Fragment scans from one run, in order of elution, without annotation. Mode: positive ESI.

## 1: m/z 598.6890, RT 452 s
mz <- c(102.0663, 124.0798, 133.0854, 144.0762, 146.0933, 155.0986, 168.1068, 177.1120, 199.1249, 221.1384)
intensity <- c(44, 52, 100, 13, 36, 31, 19, 63, 22, 27)

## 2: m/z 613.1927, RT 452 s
mz <- c(102.0665, 124.0801, 133.0853, 146.0932, 155.0985, 166.0904, 168.1066, 177.1120, 199.1252, 221.1384)
intensity <- c(48, 61, 100, 44, 34, 16, 22, 68, 21, 30)

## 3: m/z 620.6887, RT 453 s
mz <- c(102.0664, 124.0801, 133.0853, 146.0932, 155.0984, 166.0899, 168.1068, 177.1119, 199.1251, 221.1382)
intensity <- c(43, 50, 100, 38, 29, 17, 20, 62, 19, 32)

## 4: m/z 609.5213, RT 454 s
mz <- c(102.0663, 124.0798, 133.0852, 146.0930, 155.0986, 168.1064, 177.1120, 199.1251, 221.1386, 265.1647)
intensity <- c(48, 53, 100, 38, 27, 15, 55, 19, 29, 14)

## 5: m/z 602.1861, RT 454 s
mz <- c(102.0664, 124.0799, 133.0850, 144.0765, 146.0931, 155.0984, 168.1066, 177.1121, 199.1249, 221.1384)
intensity <- c(55, 60, 100, 16, 41, 30, 20, 58, 23, 30)

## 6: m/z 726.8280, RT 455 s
mz <- c(102.0665, 124.0801, 133.0851, 146.0932, 155.0975, 166.0909, 168.1071, 177.1122, 188.1032, 221.1387)
intensity <- c(47, 35, 100, 26, 23, 18, 24, 63, 20, 31)

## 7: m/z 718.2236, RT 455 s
mz <- c(102.0666, 117.0904, 124.0800, 133.0851, 144.0766, 146.0929, 155.0978, 177.1121, 199.1242, 221.1383)
intensity <- c(30, 20, 46, 100, 18, 37, 22, 64, 20, 29)

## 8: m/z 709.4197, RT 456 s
mz <- c(102.0663, 117.0905, 124.0799, 133.0852, 146.0935, 155.0982, 168.1062, 177.1124, 199.1260, 221.1389)
intensity <- c(24, 18, 44, 100, 34, 25, 18, 65, 21, 22)

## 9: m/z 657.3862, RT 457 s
mz <- c(102.0664, 124.0799, 133.0853, 146.0933, 155.0985, 166.0901, 168.1068, 177.1121, 199.1255, 221.1383)
intensity <- c(39, 52, 100, 36, 24, 18, 23, 51, 18, 29)

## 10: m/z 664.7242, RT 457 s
mz <- c(102.0664, 124.0799, 133.0854, 144.0767, 146.0934, 155.0988, 166.0900, 168.1069, 177.1123, 221.1382)
intensity <- c(43, 50, 100, 18, 37, 25, 21, 19, 56, 27)

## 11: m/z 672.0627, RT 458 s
mz <- c(102.0662, 124.0798, 133.0855, 146.0932, 155.0983, 166.0897, 168.1068, 177.1122, 199.1254, 221.1380)
intensity <- c(35, 52, 100, 36, 32, 18, 20, 65, 18, 31)

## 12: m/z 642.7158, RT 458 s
mz <- c(102.0664, 124.0800, 133.0853, 144.0762, 146.0929, 155.0983, 166.0897, 177.1123, 188.1021, 221.1379)
intensity <- c(64, 61, 100, 22, 30, 13, 21, 43, 10, 9)

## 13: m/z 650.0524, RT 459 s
mz <- c(102.0663, 124.0798, 133.0854, 146.0933, 155.0982, 166.0899, 168.1068, 177.1121, 199.1252, 221.1381)
intensity <- c(43, 47, 100, 35, 29, 18, 19, 67, 22, 26)

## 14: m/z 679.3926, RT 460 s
mz <- c(102.0665, 117.0899, 124.0798, 133.0856, 144.0764, 146.0938, 155.0980, 166.0901, 168.1069, 177.1120)
intensity <- c(66, 13, 60, 100, 27, 32, 17, 19, 15, 50)

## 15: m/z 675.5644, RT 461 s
mz <- c(102.0663, 117.0908, 124.0797, 133.0851, 144.0763, 146.0933, 155.0982, 166.0903, 168.1074, 177.1124)
intensity <- c(69, 14, 59, 100, 21, 29, 14, 14, 11, 30)

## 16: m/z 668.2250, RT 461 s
mz <- c(102.0661, 124.0799, 133.0855, 134.0883, 144.0773, 146.0932, 155.0978, 166.0900, 177.1121, 221.1382)
intensity <- c(62, 46, 100, 8, 18, 26, 15, 23, 34, 16)

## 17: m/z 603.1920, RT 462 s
mz <- c(102.0664, 117.0903, 124.0799, 133.0853, 144.0765, 146.0931, 155.0982, 166.0902, 177.1121, 221.1382)
intensity <- c(71, 9, 65, 100, 22, 29, 15, 17, 37, 10)

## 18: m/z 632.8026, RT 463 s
mz <- c(102.0665, 124.0800, 133.0852, 144.0761, 146.0933, 155.0985, 166.0900, 177.1120, 188.1031, 221.1380)
intensity <- c(59, 50, 100, 20, 26, 13, 15, 36, 9, 9)

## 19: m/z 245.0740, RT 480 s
mz <- c(98.0597, 102.9933, 116.9655, 120.0794, 123.0057, 148.0706, 153.0671, 153.8916, 154.0726, 170.9140)
intensity <- c(74, 22, 22, 100, 24, 27, 25, 23, 67, 29)

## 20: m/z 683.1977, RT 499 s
mz <- c(99.0793, 102.0663, 117.0904, 124.0800, 133.0852, 144.0761, 146.0929, 155.0986, 166.0898, 177.1118)
intensity <- c(15, 54, 15, 52, 100, 27, 25, 13, 24, 41)

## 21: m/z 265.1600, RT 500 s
mz <- c(97.9634, 130.0625, 130.9915, 134.9538, 150.0183, 152.0704, 191.0859, 192.0896, 220.0881, 261.1302)
intensity <- c(27, 22, 24, 24, 24, 27, 100, 90, 80, 29)

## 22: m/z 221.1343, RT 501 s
mz <- c(101.9498, 102.9716, 115.0536, 149.0232, 165.0696, 189.0686, 191.0843, 192.0912, 202.0764, 219.0843)
intensity <- c(19, 15, 27, 17, 19, 22, 100, 33, 28, 17)

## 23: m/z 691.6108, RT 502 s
mz <- c(102.0663, 117.0899, 124.0801, 133.0850, 144.0760, 146.0931, 155.0982, 166.0897, 177.1123, 188.1030)
intensity <- c(52, 14, 45, 100, 20, 25, 15, 21, 38, 18)

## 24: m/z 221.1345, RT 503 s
mz <- c(96.0797, 119.0496, 134.9552, 149.0219, 162.9492, 178.0757, 189.0688, 190.0794, 191.0860, 192.0932)
intensity <- c(18, 18, 57, 34, 20, 17, 21, 56, 100, 64)

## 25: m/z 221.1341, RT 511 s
mz <- c(116.0557, 118.9271, 134.9558, 150.0277, 189.0716, 191.0848, 192.0916, 203.0898, 204.0950, 219.0846)
intensity <- c(8, 9, 13, 10, 15, 100, 12, 12, 10, 9)

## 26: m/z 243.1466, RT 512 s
mz <- c(98.0577, 105.0679, 120.0795, 123.0038, 126.9643, 131.0011, 153.8933, 154.0732, 166.9959, 239.1993)
intensity <- c(58, 48, 100, 28, 24, 42, 40, 45, 29, 53)

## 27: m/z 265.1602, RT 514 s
mz <- c(97.9676, 134.0346, 134.9538, 158.0735, 161.9642, 185.0607, 191.0876, 192.0932, 204.0903, 220.0890)
intensity <- c(31, 20, 23, 24, 23, 21, 100, 52, 21, 28)

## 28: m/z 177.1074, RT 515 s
mz <- c(95.0827, 101.0038, 107.0002, 108.0281, 116.0034, 117.0634, 120.0816, 128.0606, 132.1048, 134.9809)
intensity <- c(19, 100, 27, 20, 33, 23, 24, 26, 20, 24)

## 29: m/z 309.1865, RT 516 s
mz <- c(101.0020, 126.0436, 136.9741, 140.9935, 141.0187, 152.9481, 154.9843, 158.9576, 175.0315, 209.1198)
intensity <- c(15, 12, 100, 16, 13, 19, 14, 11, 12, 15)

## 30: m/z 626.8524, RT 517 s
mz <- c(102.0662, 124.0801, 133.0853, 144.0759, 146.0933, 155.0987, 166.0896, 168.1064, 177.1122, 221.1385)
intensity <- c(72, 56, 100, 22, 34, 15, 16, 13, 42, 12)

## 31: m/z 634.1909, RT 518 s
mz <- c(102.0665, 117.0898, 124.0798, 133.0854, 144.0762, 146.0931, 155.0988, 166.0901, 168.1065, 177.1122)
intensity <- c(85, 13, 73, 100, 25, 37, 16, 18, 14, 42)

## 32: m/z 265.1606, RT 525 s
mz <- c(95.0846, 113.9675, 115.0536, 116.0553, 126.9788, 191.0864, 192.0958, 202.0784, 203.0811, 220.0872)
intensity <- c(20, 24, 31, 22, 20, 39, 60, 28, 31, 100)

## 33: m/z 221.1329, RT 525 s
mz <- c(101.9475, 117.0689, 121.0856, 134.9553, 142.0421, 146.0593, 149.0224, 189.0718, 191.0848, 192.0924)
intensity <- c(28, 21, 20, 41, 21, 21, 28, 29, 100, 54)

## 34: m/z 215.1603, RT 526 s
mz <- c(97.9892, 98.0585, 115.0548, 116.0589, 134.9551, 139.0296, 147.9238, 154.0730, 189.0691, 191.0845)
intensity <- c(13, 29, 19, 19, 24, 17, 13, 27, 19, 100)

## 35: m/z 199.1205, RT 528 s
mz <- c(98.0587, 100.0255, 116.9748, 124.1117, 137.0657, 153.0659, 154.0725, 155.0829, 169.1315, 197.1265)
intensity <- c(100, 21, 14, 68, 14, 26, 54, 15, 46, 24)

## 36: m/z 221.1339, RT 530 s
mz <- c(115.0530, 120.0807, 133.9508, 134.9578, 152.9637, 166.1184, 189.0685, 191.0850, 192.0944, 203.0850)
intensity <- c(14, 11, 11, 22, 12, 11, 11, 100, 26, 13)

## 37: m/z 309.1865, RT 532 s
mz <- c(116.9834, 136.9738, 140.0497, 167.0601, 168.0620, 175.0876, 185.0713, 195.0560, 195.0800, 209.1182)
intensity <- c(4, 22, 9, 100, 18, 4, 30, 7, 4, 5)

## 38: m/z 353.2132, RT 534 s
mz <- c(101.0019, 123.0052, 134.9554, 136.9708, 150.9986, 253.0724, 263.0339, 282.1071, 310.0986, 333.0986)
intensity <- c(20, 23, 26, 23, 20, 23, 22, 23, 100, 23)

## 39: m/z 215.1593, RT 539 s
mz <- c(98.0585, 98.0939, 99.0614, 114.0942, 115.0529, 121.0959, 155.0564, 189.0692, 191.0854, 192.0907)
intensity <- c(45, 24, 23, 33, 38, 29, 24, 26, 100, 46)

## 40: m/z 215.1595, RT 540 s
mz <- c(98.0582, 114.0906, 115.0533, 128.0583, 165.0707, 167.0591, 183.1460, 189.0707, 191.0861, 211.1418)
intensity <- c(54, 33, 29, 28, 33, 26, 23, 29, 100, 36)

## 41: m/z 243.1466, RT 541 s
mz <- c(98.0573, 113.0580, 114.0312, 120.0806, 123.0053, 130.9991, 154.0731, 162.9749, 239.2009, 240.2019)
intensity <- c(16, 15, 14, 100, 14, 16, 32, 15, 65, 25)

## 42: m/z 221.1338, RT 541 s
mz <- c(101.9492, 134.9545, 169.1338, 189.0699, 190.0780, 191.0847, 192.0891, 202.0544, 202.0774, 204.0916)
intensity <- c(11, 22, 14, 18, 14, 100, 34, 11, 11, 17)

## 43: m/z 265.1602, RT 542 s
mz <- c(98.9754, 107.0845, 110.9742, 116.9825, 117.0681, 132.0147, 135.0807, 136.0830, 137.0245, 192.0920)
intensity <- c(20, 100, 25, 19, 20, 25, 20, 23, 19, 50)

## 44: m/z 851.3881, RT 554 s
mz <- c(102.0664, 115.0749, 117.0894, 124.0797, 133.0858, 146.0927, 177.1121, 437.1935, 438.1969, 439.1991)
intensity <- c(9, 5, 11, 13, 21, 6, 9, 100, 21, 5)

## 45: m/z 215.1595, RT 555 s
mz <- c(96.9944, 98.0579, 99.0633, 114.0912, 132.0549, 134.9562, 139.1291, 191.0859, 192.0927, 211.1452)
intensity <- c(23, 32, 32, 38, 22, 23, 21, 100, 49, 21)

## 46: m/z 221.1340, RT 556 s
mz <- c(119.0473, 134.9551, 136.0050, 165.0710, 190.0789, 191.0856, 192.0930, 202.0772, 204.0925, 217.0989)
intensity <- c(12, 22, 10, 10, 17, 100, 11, 15, 18, 12)

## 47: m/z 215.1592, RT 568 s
mz <- c(98.0596, 114.0906, 115.0539, 135.0519, 138.1258, 142.0615, 146.0577, 154.0736, 191.0853, 192.0931)
intensity <- c(30, 43, 37, 38, 35, 24, 26, 66, 100, 26)

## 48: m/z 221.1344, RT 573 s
mz <- c(101.9489, 107.0476, 116.0041, 116.0556, 134.9569, 137.1351, 190.9998, 191.0862, 192.0931, 209.0103)
intensity <- c(28, 24, 21, 20, 22, 20, 18, 100, 49, 33)

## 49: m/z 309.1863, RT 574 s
mz <- c(125.9868, 134.9554, 135.0280, 136.9732, 151.9908, 152.9445, 154.9844, 177.0031, 178.1408, 252.2675)
intensity <- c(16, 22, 24, 100, 14, 22, 44, 16, 32, 15)

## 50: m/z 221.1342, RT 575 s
mz <- c(118.9973, 134.9539, 142.0393, 165.0685, 189.0696, 191.0001, 191.0854, 192.0936, 207.0313, 209.0125)
intensity <- c(16, 30, 20, 18, 22, 69, 80, 36, 100, 39)

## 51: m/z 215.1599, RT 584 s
mz <- c(98.0589, 99.0628, 169.0737, 189.0707, 190.0748, 191.0869, 192.0968, 202.0796, 211.1434, 212.1454)
intensity <- c(48, 24, 38, 24, 22, 100, 30, 25, 27, 22)

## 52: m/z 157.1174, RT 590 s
mz <- c(97.9368, 100.9432, 101.9533, 102.0449, 106.9884, 115.0535, 116.9860, 130.0673, 143.9405, 144.0809)
intensity <- c(59, 69, 59, 66, 91, 75, 97, 88, 100, 66)

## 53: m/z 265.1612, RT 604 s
mz <- c(97.9680, 98.9833, 134.9829, 152.9489, 168.9523, 169.1014, 187.9448, 191.0869, 192.0929, 221.0946)
intensity <- c(19, 100, 12, 12, 11, 12, 12, 20, 48, 18)

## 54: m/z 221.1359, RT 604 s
mz <- c(97.0380, 109.0969, 131.8967, 135.0444, 144.0932, 165.0698, 191.0843, 192.0914, 202.0783, 204.0906)
intensity <- c(11, 11, 14, 25, 15, 18, 100, 40, 13, 15)

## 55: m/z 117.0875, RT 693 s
mz <- c(104.0035)
intensity <- c(100)

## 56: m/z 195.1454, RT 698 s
mz <- c(96.0800, 98.0593, 99.0612, 107.0474, 122.0668, 124.1117, 154.0542, 154.0719, 169.1328, 191.0838)
intensity <- c(16, 100, 17, 18, 19, 15, 22, 31, 35, 30)

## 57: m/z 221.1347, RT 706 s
mz <- c(105.0420, 128.9422, 141.9409, 156.9624, 165.0580, 190.0795, 191.0848, 192.0927, 204.0966, 218.0705)
intensity <- c(16, 19, 16, 22, 14, 16, 100, 14, 17, 21)

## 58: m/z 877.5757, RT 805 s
mz <- c(99.0794, 102.0664, 115.0749, 117.0903, 124.0803, 133.0852, 144.0766, 166.0897, 177.1123, 877.5793)
intensity <- c(5, 4, 4, 9, 4, 16, 5, 6, 7, 100)

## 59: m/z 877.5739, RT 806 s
mz <- c(102.0665, 108.0847, 117.0900, 124.0798, 133.0854, 144.0763, 166.0902, 177.1127, 188.1036, 877.5792)
intensity <- c(3, 3, 8, 3, 14, 5, 3, 7, 4, 100)

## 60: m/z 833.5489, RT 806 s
mz <- c(99.0796, 102.0665, 115.0744, 117.0902, 124.0801, 133.0854, 144.0764, 166.0902, 177.1122, 833.5551)
intensity <- c(10, 15, 9, 26, 14, 43, 11, 10, 19, 100)

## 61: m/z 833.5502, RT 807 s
mz <- c(99.0793, 102.0664, 115.0746, 117.0901, 124.0803, 133.0854, 144.0766, 166.0900, 177.1124, 833.5548)
intensity <- c(9, 12, 7, 20, 11, 34, 10, 9, 14, 100)

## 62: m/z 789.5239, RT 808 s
mz <- c(99.0794, 102.0665, 108.0847, 117.0902, 124.0802, 133.0855, 144.0765, 166.0896, 177.1123, 789.5304)
intensity <- c(7, 14, 7, 18, 12, 31, 6, 7, 15, 100)

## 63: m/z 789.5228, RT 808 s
mz <- c(99.0795, 102.0664, 117.0901, 124.0801, 133.0854, 144.0763, 146.0932, 166.0898, 177.1121, 789.5302)
intensity <- c(7, 12, 19, 13, 33, 7, 7, 7, 15, 100)

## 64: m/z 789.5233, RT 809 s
mz <- c(99.0793, 102.0664, 115.0747, 117.0902, 124.0800, 133.0855, 144.0760, 146.0932, 177.1122, 789.5300)
intensity <- c(13, 19, 11, 32, 19, 53, 14, 11, 22, 100)

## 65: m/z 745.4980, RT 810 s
mz <- c(102.0664, 108.0848, 117.0905, 124.0801, 133.0854, 144.0763, 146.0933, 166.0901, 177.1119, 745.5052)
intensity <- c(43, 17, 39, 34, 83, 21, 23, 21, 38, 100)

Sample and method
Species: Photorhabdus or Xenorhabdus
Acquired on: impact
Preparation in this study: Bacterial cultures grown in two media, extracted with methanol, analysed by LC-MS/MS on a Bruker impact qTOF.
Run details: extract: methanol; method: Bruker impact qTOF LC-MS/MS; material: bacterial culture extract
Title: PhotoXeno Thai screen
